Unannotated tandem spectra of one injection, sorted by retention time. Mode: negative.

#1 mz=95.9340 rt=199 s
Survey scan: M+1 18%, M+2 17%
<pre>
79.961; 999
</pre>

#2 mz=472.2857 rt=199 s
<pre>
177.033; 999
143.042; 799
150.886; 400
157.045; 400
74.022; 200
99.054; 200
172.060; 200
266.770; 200
</pre>

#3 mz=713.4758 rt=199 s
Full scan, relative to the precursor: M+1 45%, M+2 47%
<pre>
713.469; 999
177.031; 20
677.490; 10
711.207; 10
</pre>

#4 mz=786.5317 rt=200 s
<pre>
786.534; 999
699.493; 515
713.469; 212
417.234; 117
697.477; 117
784.494; 117
152.990; 58
281.243; 58
435.245; 58
697.451; 58
</pre>

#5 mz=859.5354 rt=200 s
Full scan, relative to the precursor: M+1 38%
<pre>
859.532; 999
857.515; 223
</pre>

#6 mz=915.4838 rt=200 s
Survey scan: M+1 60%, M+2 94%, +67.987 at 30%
<pre>
859.528; 999
857.506; 85
860.521; 67
915.476; 53
858.511; 15
</pre>

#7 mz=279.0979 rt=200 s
<pre>
110.022; 999
136.038; 999
260.920; 999
41.002; 666
146.869; 666
175.085; 666
42.998; 333
116.046; 333
152.027; 333
159.086; 333
</pre>

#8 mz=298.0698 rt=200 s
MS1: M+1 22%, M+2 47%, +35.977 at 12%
<pre>
92.927; 999
154.054; 666
119.980; 333
136.038; 333
144.873; 333
</pre>

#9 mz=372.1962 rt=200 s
<pre>
277.188; 999
294.206; 666
338.202; 666
41.999; 333
74.027; 333
276.176; 333
276.204; 333
326.207; 333
</pre>

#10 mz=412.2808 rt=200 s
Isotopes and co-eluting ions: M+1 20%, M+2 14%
<pre>
158.093; 999
350.280; 999
127.050; 749
142.972; 500
145.059; 500
167.052; 500
199.970; 500
266.208; 500
412.275; 500
109.040; 250
</pre>

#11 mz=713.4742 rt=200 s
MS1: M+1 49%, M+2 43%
<pre>
713.481; 999
145.064; 18
412.278; 18
677.483; 18
711.219; 18
127.050; 9
158.099; 9
266.208; 9
350.267; 9
695.319; 9
</pre>

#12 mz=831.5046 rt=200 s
<pre>
831.501; 999
760.509; 203
673.477; 159
391.233; 61
674.480; 46
645.453; 31
673.430; 31
713.462; 31
732.496; 31
745.525; 31
</pre>

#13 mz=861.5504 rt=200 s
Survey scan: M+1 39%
<pre>
861.548; 999
847.525; 13
</pre>

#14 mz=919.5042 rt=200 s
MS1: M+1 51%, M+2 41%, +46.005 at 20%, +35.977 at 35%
<pre>
861.544; 999
919.507; 82
862.543; 72
</pre>

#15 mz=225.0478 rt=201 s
<pre>
92.929; 999
59.015; 500
96.021; 500
180.937; 500
</pre>

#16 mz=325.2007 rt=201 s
<pre>
113.027; 999
236.080; 999
281.087; 999
325.197; 999
59.015; 500
164.990; 500
201.039; 500
225.096; 500
263.081; 500
263.197; 500
</pre>

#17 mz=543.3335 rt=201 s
<pre>
493.343; 999
92.924; 500
248.972; 500
301.978; 500
325.190; 500
</pre>

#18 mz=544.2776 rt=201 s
<pre>
96.958; 999
144.861; 999
193.967; 999
301.973; 999
302.973; 999
303.967; 999
493.343; 999
494.345; 999
514.233; 999
</pre>

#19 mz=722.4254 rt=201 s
<pre>
722.419; 999
494.339; 500
588.517; 500
</pre>

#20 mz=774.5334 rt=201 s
<pre>
774.534; 999
673.477; 381
687.483; 381
94.922; 191
405.236; 191
417.237; 191
568.531; 191
585.307; 191
673.503; 191
687.439; 191
</pre>

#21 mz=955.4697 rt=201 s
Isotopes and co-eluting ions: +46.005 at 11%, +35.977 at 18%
<pre>
919.503; 999
955.464; 401
895.490; 239
917.480; 239
920.496; 239
774.526; 179
895.435; 179
391.010; 120
655.264; 120
774.495; 120
</pre>

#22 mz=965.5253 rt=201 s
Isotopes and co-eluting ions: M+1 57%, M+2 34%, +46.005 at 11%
<pre>
965.532; 999
919.477; 243
895.473; 80
919.452; 80
955.438; 80
905.470; 53
905.508; 53
919.528; 53
929.509; 53
947.493; 53
</pre>

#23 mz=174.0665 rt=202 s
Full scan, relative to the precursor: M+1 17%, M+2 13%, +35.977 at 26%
<pre>
158.051; 999
</pre>

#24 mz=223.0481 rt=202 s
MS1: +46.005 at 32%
<pre>
120.979; 999
157.044; 500
</pre>

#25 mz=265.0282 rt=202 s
<pre>
164.017; 999
96.961; 669
74.024; 501
146.869; 501
166.035; 501
41.998; 334
97.042; 334
98.027; 334
116.054; 334
138.001; 334
</pre>

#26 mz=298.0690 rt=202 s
<pre>
164.021; 999
86.024; 500
92.925; 500
124.039; 500
154.052; 500
169.043; 500
212.045; 500
254.079; 500
</pre>

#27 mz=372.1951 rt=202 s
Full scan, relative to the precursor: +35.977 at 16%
<pre>
277.190; 999
74.023; 400
277.207; 400
294.223; 400
338.202; 400
92.925; 200
130.090; 200
225.197; 200
276.197; 200
279.194; 200
</pre>

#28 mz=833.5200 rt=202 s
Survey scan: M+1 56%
<pre>
833.512; 999
760.521; 19
673.478; 19
830.878; 6
281.243; 6
</pre>

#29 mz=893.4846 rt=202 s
<pre>
833.520; 999
847.534; 852
833.484; 414
834.523; 109
848.549; 82
835.534; 55
848.508; 55
417.226; 27
468.521; 27
593.252; 27
</pre>

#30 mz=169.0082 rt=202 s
<pre>
66.008; 999
</pre>

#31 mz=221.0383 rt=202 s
<pre>
148.969; 999
166.030; 999
</pre>

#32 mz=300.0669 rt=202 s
<pre>
87.970; 999
92.927; 999
</pre>

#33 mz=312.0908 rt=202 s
<pre>
225.081; 999
46.995; 666
146.039; 666
250.088; 666
84.046; 333
100.040; 333
102.054; 333
112.039; 333
134.059; 333
135.037; 333
</pre>

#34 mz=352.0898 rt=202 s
<pre>
144.868; 999
78.959; 333
120.976; 333
226.073; 333
232.124; 333
</pre>

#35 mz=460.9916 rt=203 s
<pre>
283.240; 999
114.019; 168
131.046; 134
398.257; 134
96.008; 101
140.973; 101
164.069; 67
193.971; 67
195.971; 67
248.985; 67
</pre>

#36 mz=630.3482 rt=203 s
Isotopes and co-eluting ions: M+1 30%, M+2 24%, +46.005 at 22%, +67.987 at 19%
<pre>
571.268; 999
630.342; 999
283.240; 400
461.277; 400
92.927; 200
94.924; 200
114.022; 200
146.862; 200
164.067; 200
241.054; 200
</pre>

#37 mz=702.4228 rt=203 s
<pre>
571.271; 999
630.338; 999
92.926; 333
283.231; 333
320.741; 333
494.589; 333
510.534; 333
702.433; 333
</pre>

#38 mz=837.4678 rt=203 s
<pre>
835.522; 999
750.506; 44
748.494; 35
419.258; 26
241.002; 18
748.536; 18
749.536; 18
750.533; 18
835.607; 17
</pre>

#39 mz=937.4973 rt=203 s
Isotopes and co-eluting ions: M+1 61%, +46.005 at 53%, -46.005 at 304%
<pre>
835.530; 999
837.545; 859
836.545; 214
750.498; 107
836.509; 107
838.558; 107
242.019; 53
255.234; 53
749.486; 53
750.467; 53
</pre>

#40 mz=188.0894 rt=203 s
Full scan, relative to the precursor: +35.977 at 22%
<pre>
146.043; 999
143.056; 500
145.037; 500
172.060; 500
</pre>

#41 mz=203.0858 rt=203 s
<pre>
130.087; 999
131.094; 500
144.866; 500
158.120; 500
140.102; 250
159.116; 250
</pre>

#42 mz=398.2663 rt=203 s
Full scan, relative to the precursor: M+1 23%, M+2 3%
<pre>
283.237; 999
114.018; 463
96.008; 375
70.030; 212
352.044; 179
73.042; 167
42.000; 72
131.044; 72
113.033; 54
284.248; 54
</pre>

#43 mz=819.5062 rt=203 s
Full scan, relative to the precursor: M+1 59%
<pre>
807.503; 999
819.494; 357
808.518; 133
808.542; 53
253.220; 27
283.235; 27
688.404; 27
720.471; 27
753.357; 27
783.370; 27
</pre>

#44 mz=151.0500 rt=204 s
<pre>
41.999; 999
108.022; 999
42.004; 599
</pre>

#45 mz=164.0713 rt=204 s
<pre>
163.844; 999
</pre>

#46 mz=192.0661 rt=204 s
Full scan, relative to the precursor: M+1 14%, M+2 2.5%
<pre>
74.023; 999
</pre>

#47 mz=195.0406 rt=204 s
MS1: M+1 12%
<pre>
74.027; 999
79.957; 999
109.038; 999
159.883; 999
</pre>

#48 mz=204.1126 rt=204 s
<pre>
142.059; 999
</pre>

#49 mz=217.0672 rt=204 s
<pre>
42.000; 999
59.011; 500
74.023; 500
171.081; 500
</pre>

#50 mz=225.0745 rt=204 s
<pre>
92.929; 999
78.960; 500
180.939; 500
</pre>

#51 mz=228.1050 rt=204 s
<pre>
114.036; 999
57.975; 781
56.980; 589
184.110; 589
74.025; 442
127.006; 442
125.998; 294
148.031; 294
41.997; 147
42.994; 147
</pre>

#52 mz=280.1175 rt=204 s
<pre>
116.069; 999
141.014; 999
119.051; 666
146.867; 666
74.024; 333
97.042; 333
101.005; 333
109.037; 333
128.067; 333
135.039; 333
</pre>

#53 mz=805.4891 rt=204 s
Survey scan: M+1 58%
<pre>
805.492; 999
128.069; 46
558.594; 46
719.464; 46
</pre>

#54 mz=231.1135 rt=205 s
<pre>
74.023; 999
87.008; 259
57.974; 86
84.079; 86
88.036; 86
98.027; 86
109.044; 86
131.089; 86
141.068; 86
153.062; 86
</pre>

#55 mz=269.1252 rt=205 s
<pre>
92.931; 999
94.922; 799
135.029; 400
42.999; 200
74.024; 200
137.030; 200
153.105; 200
233.026; 200
</pre>

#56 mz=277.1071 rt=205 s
<pre>
88.037; 999
116.049; 999
146.043; 999
159.093; 749
74.030; 500
102.051; 500
103.064; 500
129.103; 500
144.872; 500
258.918; 500
</pre>

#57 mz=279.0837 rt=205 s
<pre>
144.868; 999
110.026; 500
91.055; 250
109.038; 250
146.862; 250
</pre>

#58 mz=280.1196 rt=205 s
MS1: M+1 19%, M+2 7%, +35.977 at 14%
<pre>
116.071; 999
128.077; 999
218.120; 999
119.048; 500
148.861; 500
225.951; 500
252.070; 500
</pre>

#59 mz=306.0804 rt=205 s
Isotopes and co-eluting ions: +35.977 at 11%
<pre>
120.976; 999
89.967; 165
288.063; 165
102.966; 82
119.977; 82
135.029; 82
136.034; 82
155.085; 82
</pre>

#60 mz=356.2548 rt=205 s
<pre>
87.974; 999
70.949; 666
72.941; 666
89.966; 666
92.925; 666
106.920; 666
140.973; 666
142.970; 666
195.973; 666
258.931; 666
</pre>

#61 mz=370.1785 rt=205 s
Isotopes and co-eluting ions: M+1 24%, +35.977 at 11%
<pre>
336.185; 999
187.975; 500
292.216; 500
324.190; 500
</pre>

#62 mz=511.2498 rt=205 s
<pre>
467.235; 999
293.854; 500
301.093; 500
358.243; 500
423.232; 500
481.250; 500
</pre>

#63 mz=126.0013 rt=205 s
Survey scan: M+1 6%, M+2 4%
<pre>
57.973; 999
</pre>

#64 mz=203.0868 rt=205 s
<pre>
131.087; 999
144.867; 999
43.021; 500
74.023; 500
116.046; 500
</pre>

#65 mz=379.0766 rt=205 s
<pre>
125.999; 999
361.074; 599
56.977; 400
57.974; 200
94.922; 200
95.022; 200
98.004; 200
102.006; 200
201.061; 200
232.013; 200
</pre>

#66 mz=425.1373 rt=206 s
<pre>
229.139; 999
255.120; 793
114.036; 418
155.081; 418
174.047; 279
193.975; 279
273.126; 279
91.050; 139
94.925; 139
135.023; 139
</pre>

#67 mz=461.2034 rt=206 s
<pre>
195.979; 999
193.977; 799
461.199; 799
140.976; 400
142.974; 400
248.983; 400
255.106; 400
87.970; 200
123.948; 200
158.058; 200
</pre>

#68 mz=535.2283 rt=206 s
<pre>
195.971; 999
461.205; 999
140.969; 500
142.975; 500
193.971; 500
242.083; 500
271.083; 500
301.983; 500
355.973; 500
469.236; 500
</pre>

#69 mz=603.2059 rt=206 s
<pre>
149.062; 999
569.208; 999
469.227; 500
569.228; 500
</pre>

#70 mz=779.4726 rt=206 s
<pre>
760.513; 999
673.481; 601
779.478; 228
674.463; 137
391.224; 91
409.223; 91
417.232; 91
761.486; 91
761.540; 91
94.926; 46
</pre>

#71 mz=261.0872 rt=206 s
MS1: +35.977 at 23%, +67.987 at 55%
<pre>
144.870; 999
97.042; 666
139.049; 666
180.064; 666
74.024; 333
143.064; 333
163.039; 333
175.051; 333
</pre>

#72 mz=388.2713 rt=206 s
<pre>
74.022; 999
134.048; 666
228.070; 666
229.130; 666
272.146; 666
388.276; 666
135.026; 333
158.056; 333
272.128; 333
328.918; 333
</pre>

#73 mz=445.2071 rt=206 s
<pre>
140.974; 999
142.970; 999
197.972; 999
72.943; 500
193.973; 500
193.985; 500
195.955; 500
195.971; 500
229.126; 500
229.134; 500
</pre>

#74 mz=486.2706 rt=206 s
<pre>
140.978; 999
140.984; 999
193.975; 500
388.265; 500
405.986; 500
469.102; 500
</pre>

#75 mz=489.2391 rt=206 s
<pre>
195.979; 999
140.979; 749
142.972; 749
459.227; 749
189.065; 500
246.983; 500
299.982; 500
301.976; 500
489.245; 500
193.975; 250
</pre>

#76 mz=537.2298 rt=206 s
<pre>
193.981; 999
469.251; 999
189.065; 500
459.218; 500
489.238; 500
537.232; 500
</pre>

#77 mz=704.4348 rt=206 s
<pre>
262.778; 999
617.388; 999
87.974; 500
512.584; 500
514.577; 500
</pre>

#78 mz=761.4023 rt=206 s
<pre>
674.481; 999
92.926; 112
391.213; 112
392.228; 112
673.452; 112
673.463; 112
152.996; 56
256.234; 56
391.230; 56
409.237; 56
</pre>

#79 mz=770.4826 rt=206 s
<pre>
761.521; 999
674.477; 973
761.358; 468
761.393; 468
770.481; 468
92.922; 156
391.224; 156
417.237; 156
418.251; 156
419.240; 156
</pre>

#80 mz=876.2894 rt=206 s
<pre>
761.513; 999
674.470; 666
761.482; 666
761.544; 666
594.550; 333
610.508; 333
626.492; 333
626.516; 333
670.484; 333
760.346; 333
</pre>

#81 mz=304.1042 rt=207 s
<pre>
268.077; 999
135.034; 839
136.030; 822
172.065; 390
89.970; 79
142.967; 79
70.946; 39
80.023; 39
81.026; 39
94.924; 39
</pre>

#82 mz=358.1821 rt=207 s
<pre>
92.925; 999
142.972; 749
89.972; 500
94.922; 500
324.190; 500
70.945; 250
72.941; 250
74.936; 250
125.944; 250
140.976; 250
</pre>

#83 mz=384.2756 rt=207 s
<pre>
79.955; 999
125.942; 999
134.048; 999
199.954; 999
278.284; 999
</pre>

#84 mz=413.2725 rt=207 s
<pre>
255.086; 999
135.029; 799
130.090; 400
134.051; 400
240.167; 400
312.269; 400
73.045; 200
119.977; 200
144.958; 200
195.965; 200
</pre>

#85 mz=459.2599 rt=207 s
<pre>
193.979; 999
70.946; 250
140.976; 250
293.062; 250
299.987; 250
333.110; 250
371.039; 250
</pre>

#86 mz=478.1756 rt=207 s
<pre>
92.923; 999
135.027; 999
92.929; 500
94.921; 500
193.973; 500
210.840; 500
267.059; 500
293.062; 500
478.178; 500
</pre>

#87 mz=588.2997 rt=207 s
<pre>
508.340; 999
294.080; 324
509.344; 324
89.970; 162
96.958; 162
96.965; 162
125.946; 162
135.026; 162
140.000; 162
188.068; 162
</pre>

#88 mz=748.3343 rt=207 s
<pre>
92.931; 999
508.327; 999
712.333; 999
110.901; 500
150.886; 500
266.804; 500
283.257; 500
286.770; 500
419.269; 500
445.317; 500
</pre>

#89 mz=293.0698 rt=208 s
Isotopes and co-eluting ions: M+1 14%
<pre>
135.029; 999
92.027; 35
108.019; 31
293.067; 25
96.959; 20
231.057; 20
267.066; 20
201.041; 12
203.060; 12
</pre>

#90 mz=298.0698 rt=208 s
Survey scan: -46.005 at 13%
<pre>
135.034; 999
110.057; 749
92.927; 500
154.045; 500
98.064; 250
122.057; 250
124.035; 250
141.060; 250
152.076; 250
227.074; 250
</pre>

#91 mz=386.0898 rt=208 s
<pre>
41.999; 999
154.103; 999
158.061; 999
229.132; 999
272.137; 500
97.039; 250
140.045; 250
151.019; 250
154.092; 250
201.061; 250
</pre>

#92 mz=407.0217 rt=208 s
<pre>
135.029; 999
371.050; 426
371.034; 340
193.977; 170
92.026; 85
123.946; 85
140.971; 85
158.058; 85
195.969; 85
203.048; 85
</pre>

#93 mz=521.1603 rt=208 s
<pre>
135.026; 999
142.972; 999
371.034; 999
385.103; 999
</pre>

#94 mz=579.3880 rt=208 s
<pre>
579.390; 999
561.970; 41
</pre>

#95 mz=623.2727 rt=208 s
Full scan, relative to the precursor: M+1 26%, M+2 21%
<pre>
557.279; 999
579.384; 815
587.281; 414
140.974; 276
356.979; 276
555.261; 276
555.281; 276
587.294; 276
142.968; 138
195.980; 138
</pre>

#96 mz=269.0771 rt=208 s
<pre>
135.031; 999
136.033; 677
137.037; 456
94.925; 278
92.929; 149
108.022; 119
99.923; 89
92.022; 60
92.030; 60
109.022; 60
</pre>

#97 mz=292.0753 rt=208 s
<pre>
135.031; 999
231.053; 283
92.022; 189
94.929; 189
136.033; 189
137.033; 189
124.054; 94
201.035; 94
249.063; 94
</pre>

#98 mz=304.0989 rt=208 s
<pre>
135.029; 999
136.035; 598
268.075; 336
267.075; 303
172.062; 111
72.941; 30
92.023; 23
89.974; 15
94.924; 15
108.015; 15
</pre>

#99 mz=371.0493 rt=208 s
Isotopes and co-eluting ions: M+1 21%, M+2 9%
<pre>
135.029; 999
136.035; 423
231.057; 120
268.068; 96
172.060; 72
201.039; 72
371.047; 72
239.005; 48
92.019; 24
95.010; 24
</pre>

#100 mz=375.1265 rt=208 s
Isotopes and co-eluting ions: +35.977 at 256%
<pre>
255.090; 999
135.031; 663
162.065; 332
212.082; 332
217.131; 332
184.081; 166
199.948; 166
231.040; 166
240.060; 166
255.104; 166
</pre>

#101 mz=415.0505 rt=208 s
<pre>
135.027; 999
255.086; 649
212.084; 139
279.016; 139
92.022; 70
136.030; 70
186.115; 70
253.081; 70
256.083; 70
257.092; 70
</pre>

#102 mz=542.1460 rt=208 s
<pre>
135.029; 999
271.070; 999
406.110; 999
542.148; 999
140.981; 500
142.972; 500
195.975; 500
299.987; 500
356.981; 500
407.079; 500
</pre>

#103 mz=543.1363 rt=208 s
<pre>
135.032; 999
407.105; 328
543.130; 250
271.063; 200
407.122; 200
349.098; 150
407.085; 150
140.979; 100
493.337; 100
136.025; 50
</pre>

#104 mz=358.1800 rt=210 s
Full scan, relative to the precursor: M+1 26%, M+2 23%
<pre>
135.034; 999
267.073; 503
74.028; 91
263.174; 91
312.192; 91
280.198; 68
324.200; 68
41.999; 45
142.975; 45
269.079; 45
</pre>

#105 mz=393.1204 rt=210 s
<pre>
257.087; 999
255.095; 749
135.032; 500
186.109; 500
212.078; 500
135.023; 250
143.049; 250
157.035; 250
241.063; 250
255.077; 250
</pre>

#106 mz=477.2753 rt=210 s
<pre>
179.082; 999
88.038; 333
104.035; 333
157.037; 333
255.084; 333
257.080; 333
</pre>

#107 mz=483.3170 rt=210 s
<pre>
483.317; 999
229.126; 360
145.058; 270
110.026; 180
127.047; 180
293.259; 180
447.157; 180
477.281; 180
109.038; 90
128.028; 90
</pre>

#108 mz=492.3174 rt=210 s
<pre>
492.320; 999
154.059; 599
195.977; 599
197.970; 400
459.215; 400
459.233; 400
489.254; 400
87.971; 200
140.969; 200
142.973; 200
</pre>

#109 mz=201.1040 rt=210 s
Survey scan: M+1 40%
<pre>
41.997; 999
74.021; 999
</pre>

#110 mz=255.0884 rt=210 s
<pre>
83.051; 999
200.959; 999
</pre>

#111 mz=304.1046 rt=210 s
<pre>
136.032; 999
135.027; 911
268.073; 590
172.064; 235
267.075; 35
72.941; 23
89.970; 23
92.023; 23
108.018; 23
109.023; 23
</pre>

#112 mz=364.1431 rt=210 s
<pre>
172.058; 999
136.032; 767
268.073; 632
135.031; 607
136.038; 348
228.057; 174
231.055; 174
229.049; 87
249.058; 87
267.059; 87
</pre>

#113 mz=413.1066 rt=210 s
<pre>
255.086; 999
241.078; 54
375.113; 54
257.096; 41
42.002; 27
135.027; 27
212.082; 27
254.292; 27
256.079; 27
257.112; 27
</pre>

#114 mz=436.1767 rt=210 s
<pre>
255.090; 999
193.975; 306
195.973; 306
89.968; 204
125.942; 204
142.973; 204
203.954; 204
87.971; 102
127.050; 102
140.968; 102
</pre>

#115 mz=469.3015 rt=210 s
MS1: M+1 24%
<pre>
96.011; 999
98.025; 999
283.226; 999
73.037; 500
168.027; 500
185.058; 500
197.974; 500
321.115; 500
336.269; 500
380.244; 500
</pre>

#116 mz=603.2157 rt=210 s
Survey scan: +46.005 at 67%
<pre>
569.214; 999
283.235; 500
557.216; 500
142.977; 250
271.116; 250
277.066; 250
282.054; 250
337.051; 250
434.501; 250
436.483; 250
</pre>

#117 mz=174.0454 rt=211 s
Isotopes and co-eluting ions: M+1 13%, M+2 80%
<pre>
130.087; 999
</pre>

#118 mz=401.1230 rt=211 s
<pre>
255.095; 999
134.048; 313
228.174; 313
315.101; 157
329.053; 157
</pre>

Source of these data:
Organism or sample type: Homo sapiens
Instrument: ABI Sciex 6600 TripleTOF
Sample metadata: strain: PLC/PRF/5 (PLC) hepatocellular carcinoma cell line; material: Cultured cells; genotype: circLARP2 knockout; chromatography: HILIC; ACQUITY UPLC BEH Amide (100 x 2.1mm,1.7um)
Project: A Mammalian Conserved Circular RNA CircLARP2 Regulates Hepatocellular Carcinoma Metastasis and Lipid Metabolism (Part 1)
